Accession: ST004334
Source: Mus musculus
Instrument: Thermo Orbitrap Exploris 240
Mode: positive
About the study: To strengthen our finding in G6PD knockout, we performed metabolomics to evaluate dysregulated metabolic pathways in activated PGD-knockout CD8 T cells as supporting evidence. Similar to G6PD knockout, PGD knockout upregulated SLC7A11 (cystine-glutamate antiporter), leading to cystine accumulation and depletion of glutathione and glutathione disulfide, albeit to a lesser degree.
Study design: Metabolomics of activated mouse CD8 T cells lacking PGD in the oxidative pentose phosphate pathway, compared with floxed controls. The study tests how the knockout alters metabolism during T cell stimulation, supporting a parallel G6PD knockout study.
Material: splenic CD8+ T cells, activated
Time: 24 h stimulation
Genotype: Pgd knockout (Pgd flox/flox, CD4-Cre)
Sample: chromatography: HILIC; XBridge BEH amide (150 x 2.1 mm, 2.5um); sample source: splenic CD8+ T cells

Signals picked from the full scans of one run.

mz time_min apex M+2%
208.938 15.30 1.6e5 -
432.851 15.30 1.5e5 -
268.922 15.30 1.2e5 -
421.861 15.30 1.1e5 -
312.892 15.30 9.8e4 -
502.839 15.30 9.6e4 -
408.890 15.30 7.3e4 -
530.828 15.30 6.7e4 -
396.874 15.30 6.2e4 -
366.892 15.30 6.2e4 -
122.964 15.30 6.0e4 -
670.804 15.30 5.3e4 -
285.968 15.30 4.8e4 -
416.895 15.30 4.3e4 -
600.816 15.30 4.2e4 -
392.916 15.31 3.2e5 -
160.959 15.31 1.7e5 -
443.842 15.31 7.3e4 -
391.932 15.31 6.4e4 -
251.032 15.31 4.1e4 -
356.914 15.33 5.8e5 -
496.901 15.33 4.1e5 -
424.865 15.33 4.1e5 -
430.929 15.33 3.3e5 -
570.848 15.33 1.3e5 -
536.894 15.33 1.2e5 -
485.834 15.33 1.1e5 -
462.878 15.33 1.1e5 -
508.847 15.33 1.0e5 -
420.871 15.33 9.3e4 -
419.881 15.33 9.0e4 -
474.843 15.33 9.0e4 -
534.940 15.33 6.3e4 -
415.959 15.33 6.0e4 -
458.862 15.33 5.9e4 -
600.284 15.33 4.8e4 -
402.883 15.34 4.4e5 -
446.847 15.34 4.0e5 -
296.918 15.34 3.5e5 -
218.108 15.34 2.4e5 -
